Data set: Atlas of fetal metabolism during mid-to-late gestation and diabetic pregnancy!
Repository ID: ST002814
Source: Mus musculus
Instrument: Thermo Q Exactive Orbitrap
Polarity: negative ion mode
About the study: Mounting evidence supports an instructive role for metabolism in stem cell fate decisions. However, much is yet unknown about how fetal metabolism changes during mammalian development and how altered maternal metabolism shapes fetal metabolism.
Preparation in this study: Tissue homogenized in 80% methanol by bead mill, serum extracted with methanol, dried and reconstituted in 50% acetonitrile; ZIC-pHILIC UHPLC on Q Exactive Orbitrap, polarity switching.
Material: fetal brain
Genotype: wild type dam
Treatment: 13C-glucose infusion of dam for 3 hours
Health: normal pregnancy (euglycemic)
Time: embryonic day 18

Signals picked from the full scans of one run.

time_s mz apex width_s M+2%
539 555.153 8.6e4 12 -
539 145.060 8.1e4 19 -
539 396.082 8.0e4 19 -
539 542.009 7.8e4 12 -
539 281.936 7.7e4 12 -
539 231.027 6.2e4 13 -
539 232.021 6.1e4 12 -
539 381.084 5.9e4 12 -
539 179.039 4.6e4 19 -
539 177.039 3.7e4 34 -
539 210.007 3.3e4 16 -
542 291.012 1.9e5 15 -
542 394.066 1.9e5 22 -
542 122.905 1.5e5 19 -
542 318.988 1.5e5 19 -
542 320.980 1.4e5 15 -
542 326.988 1.4e5 12 -
542 300.978 1.2e5 15 -
542 234.913 1.1e5 25 -
542 618.003 1.1e5 12 -
542 476.983 1.1e5 15 -
542 440.033 1.0e5 19 -
542 498.966 9.4e4 15 -
542 336.999 9.3e4 22 -
542 400.041 8.8e4 22 -
542 125.023 7.2e4 22 -
542 239.076 7.1e4 19 -
542 225.061 6.6e4 22 -
542 235.013 6.5e4 34 -
542 302.969 6.2e4 12 -
542 219.035 5.8e4 28 -
542 252.038 5.7e4 15 -
542 270.985 5.6e4 12 -
542 105.018 5.5e4 34 -
542 206.066 5.2e4 15 -
542 639.984 5.1e4 12 -
542 260.125 4.7e4 16 -
542 311.168 4.1e4 38 -
542 205.051 3.8e4 19 -
542 90.026 3.7e4 210 -
542 258.911 3.4e4 15 -
545 288.996 1.9e5 28 -
545 362.995 1.8e5 22 -
545 387.116 1.6e5 22 -
545 98.972 1.5e5 19 -
545 263.037 1.4e5 25 -
545 163.024 1.3e5 25 -
545 261.037 1.3e5 19 -
545 439.085 1.3e5 19 -
545 175.945 1.0e5 19 -
545 433.941 1.0e5 18 -
545 277.084 9.7e4 15 -
545 132.991 8.9e4 22 -
545 182.955 8.8e4 79 -
545 277.158 8.7e4 12 -
545 195.020 7.7e4 12 -
545 335.101 7.5e4 18 -
545 574.960 7.5e4 12 -
545 176.943 6.9e4 18 -
545 141.018 6.0e4 25 -
545 264.039 5.9e4 15 -
545 379.929 4.8e4 19 -
545 435.053 4.6e4 15 -
545 361.999 4.6e4 18 -
545 298.860 4.3e4 15 -
545 287.994 4.2e4 25 -
545 139.006 4.0e4 31 -
545 280.013 3.7e4 25 -
545 135.033 3.6e4 51 -
548 307.006 1.9e5 25 -
548 272.923 1.7e5 22 -
548 203.066 1.6e5 22 -
548 363.019 1.6e5 19 -
548 308.057 1.6e5 31 -
548 201.037 1.5e5 31 -
548 158.924 1.4e5 15 -
548 455.924 1.3e5 18 -
548 398.955 1.2e5 12 -
548 255.912 1.2e5 19 -
548 133.020 9.9e4 19 -
548 294.927 9.3e4 15 -
548 134.010 9.2e4 12 -
548 256.909 9.2e4 15 -
548 479.077 8.8e4 15 -
548 135.944 8.7e4 22 -
548 225.984 8.2e4 18 -
548 178.939 7.9e4 15 -
548 523.997 6.9e4 22 -
548 133.025 6.3e4 19 -
548 531.918 6.1e4 16 -
548 179.087 6.1e4 22 -
548 96.964 5.5e4 22 -
548 256.917 4.6e4 19 -
548 382.995 4.2e4 15 -
548 245.027 3.9e4 28 -
548 137.939 3.9e4 22 -
548 219.048 3.9e4 25 -
548 477.905 3.1e4 19 -
548 325.183 3.0e4 57 -
548 228.048 2.9e4 12 -
551 352.889 1.8e5 19 -
551 170.996 1.8e5 83 -
551 360.009 1.8e5 25 -
551 179.117 1.7e5 28 -
551 396.990 1.5e5 25 -
551 276.024 1.5e5 16 -
551 454.975 1.4e5 19 -
551 118.012 1.2e5 19 -
551 416.965 1.1e5 22 -
551 543.028 9.2e4 19 -
551 266.967 8.7e4 19 -
551 195.016 8.5e4 19 -
551 315.957 7.2e4 16 -
551 198.917 6.7e4 25 -
551 377.921 6.3e4 18 -
551 565.011 6.0e4 12 -
551 394.845 5.5e4 22 -
551 261.007 5.5e4 22 -
551 72.992 5.3e4 22 -
551 432.855 5.1e4 16 -
551 72.016 4.9e4 19 -
551 196.894 4.4e4 22 -
551 406.034 4.3e4 31 -
551 641.005 4.1e4 16 -
551 332.890 3.8e4 22 -
551 738.981 3.7e4 12 -
551 221.983 3.7e4 15 -
551 232.902 3.4e4 22 -
551 156.935 3.4e4 18 -
554 238.976 1.9e5 16 -
554 412.881 1.6e5 22 -
554 134.057 1.4e5 22 -
554 390.900 1.2e5 16 -
554 133.034 1.2e5 19 -
554 133.006 1.2e5 28 -
554 390.019 1.2e5 16 -
554 96.993 1.1e5 28 -
554 231.994 9.4e4 19 -
554 236.987 8.5e4 38 -
554 134.034 7.8e4 28 -
554 336.886 7.2e4 22 -
554 391.022 7.2e4 13 -
554 133.021 6.8e4 19 -
554 232.997 5.8e4 16 -
554 418.972 5.6e4 19 -
554 171.999 5.1e4 28 -
554 252.972 4.5e4 16 -
554 414.845 4.4e4 16 -
554 512.821 4.0e4 13 -
554 519.050 4.0e4 12 -
554 96.964 3.9e4 28 -
554 314.979 3.8e4 22 -
554 115.035 3.8e4 13 -
554 134.037 3.1e4 19 -
554 114.989 2.8e4 13 -
554 115.016 2.3e4 19 -
557 293.046 1.5e5 19 -
557 349.021 1.0e5 22 -
557 417.020 9.9e4 16 -
557 133.999 8.2e4 19 -
557 133.023 7.4e4 22 -
557 314.965 6.6e4 19 -
557 133.001 6.1e4 22 -
557 294.049 6.1e4 19 -
557 484.985 5.0e4 13 -
557 434.863 4.3e4 16 -
557 135.044 3.8e4 41 -
557 476.957 3.4e4 13 -
557 350.900 3.2e4 16 -
557 412.868 3.0e4 19 -
557 142.050 2.4e4 424 -
561 304.991 1.5e5 25 -
561 535.035 1.0e5 22 -
561 96.979 6.3e4 44 -
561 377.012 4.2e4 16 -
561 320.996 3.0e4 13 -
564 118.950 7.3e4 179 -
564 328.936 4.6e4 19 -
564 763.190 3.5e4 19 -
564 135.037 3.4e4 16 -
564 685.004 2.7e4 13 -
564 180.951 2.0e4 166 -
567 289.115 1.7e5 16 16
567 415.036 1.2e5 19 -
567 196.012 1.1e5 16 -
567 346.947 7.1e4 22 -
567 390.954 6.3e4 29 -
567 423.021 5.8e4 16 -
567 304.981 4.2e4 20 -
567 182.996 3.5e4 136 -
567 298.046 3.3e4 16 -
567 207.004 3.2e4 29 -
567 207.047 3.2e4 23 -
567 207.092 3.2e4 29 -
567 184.000 2.5e4 13 -
567 364.957 2.3e4 26 -
567 203.103 2.3e4 13 -
567 228.996 1.9e4 29 -
567 249.149 1.8e4 63 -
570 282.020 1.7e5 20 -
